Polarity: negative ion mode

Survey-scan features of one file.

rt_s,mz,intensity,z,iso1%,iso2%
651,100.936,2.7e1,-,-,-
658,146.902,2.2e1,-,-,-
661,164.897,2.4e1,-,-,-
662,156.900,2.2e1,-,-,-
663,159.894,3.0e1,-,-,-
663,102.945,2.2e1,-,-,-
663,117.930,1.9e1,-,-,-
663,144.897,1.8e1,-,-,-
667,161.897,2.4e1,-,-,-
669,144.901,2.0e1,-,-,-
671,174.863,1.7e1,-,-,-
673,117.929,1.7e1,-,-,-
681,137.011,2.1e1,-,-,-
682,146.901,2.5e1,-,-,-
686,159.896,3.1e1,-,-,-
686,174.867,1.9e1,-,-,-
686,485.282,1.8e1,-,-,-
687,162.895,4.4e1,-,-,-
690,156.899,1.9e1,-,-,-
692,100.932,2.3e1,-,-,-
698,164.896,1.9e1,-,-,-
700,159.894,2.4e1,-,-,-
702,161.896,2.0e1,-,-,-
703,505.266,4.6e1,-,-,-
703,160.896,2.4e1,-,-,-
705,342.865,1.7e1,-,-,-
709,265.154,2.9e1,1,31,-
709,156.900,2.3e1,-,-,-
711,160.893,2.7e1,-,-,-
718,162.895,3.9e1,-,-,-
719,159.892,1.7e1,-,-,-
725,540.331,2.6e1,-,-,-
726,819.457,9.1e1,1,62,-
736,156.895,1.7e1,-,-,-
742,158.893,1.7e1,-,-,-
747,174.866,1.7e1,-,-,-
750,485.286,6.7e1,-,-,-
750,156.897,1.7e1,-,-,-
752,486.298,2.4e1,-,-,-
754,445.244,1.9e1,-,-,-
755,100.934,2.8e1,-,-,-
756,485.291,8.2e1,1,32,-
766,156.900,1.8e1,-,-,-
768,162.894,3.3e1,-,-,-
773,117.929,1.8e1,-,-,-
777,144.922,1.8e1,-,-,-
779,162.896,2.9e1,-,-,-
789,159.894,1.9e1,-,-,-
790,137.007,1.8e1,-,-,-
791,485.295,1.8e1,-,-,-
792,162.893,2.6e1,-,-,-
806,164.898,1.8e1,-,-,-
807,144.925,1.8e1,-,-,-
812,162.896,2.5e1,-,-,-
821,144.925,1.7e1,-,-,-
822,156.897,1.8e1,-,-,-
823,117.928,2.0e1,-,-,-
831,123.905,1.7e1,-,-,-
835,112.985,1.8e1,-,-,-
837,159.895,1.9e1,-,-,-
848,117.929,2.6e1,-,-,-
849,144.922,1.8e1,-,-,-
855,125.900,1.7e1,-,-,-
856,156.899,1.9e1,-,-,-
861,160.895,1.7e1,-,-,-
864,162.895,2.1e1,-,-,-
869,114.940,2.4e1,-,-,-
870,123.905,2.4e1,-,-,-
870,485.291,1.9e1,-,-,-
886,125.901,2.3e1,-,-,-
887,212.844,2.0e1,-,-,-
888,447.260,2.7e1,-,-,-
891,713.187,2.1e1,-,-,-
893,212.836,1.7e1,-,-,-
897,125.900,2.3e1,-,-,-
900,925.236,3.1e1,-,-,-
901,160.895,2.0e1,-,-,-
902,485.292,2.0e1,-,-,-
903,159.896,1.7e1,-,-,-
906,158.894,1.7e1,-,-,-
907,117.927,4.4e1,-,-,-
909,125.903,2.9e1,-,-,-
913,117.928,4.6e1,-,-,-
914,214.841,3.4e1,-,-,-
914,160.898,1.7e1,-,-,-
915,205.866,2.7e1,-,-,-
916,162.899,2.1e1,-,-,-
920,713.181,3.8e1,-,-,-
920,637.145,2.1e1,-,-,-
921,925.229,4.6e1,-,-,-
921,162.896,2.5e1,-,-,-
922,123.904,2.8e1,-,-,-
925,116.928,2.5e2,-,-,-
926,212.840,3.5e1,-,-,-
926,485.284,2.4e1,-,-,-
927,123.904,2.8e1,-,-,-
929,214.834,4.8e1,-,-,-
929,303.771,2.6e1,-,-,-
930,325.192,1.7e1,-,-,-
931,162.894,2.5e1,-,-,-
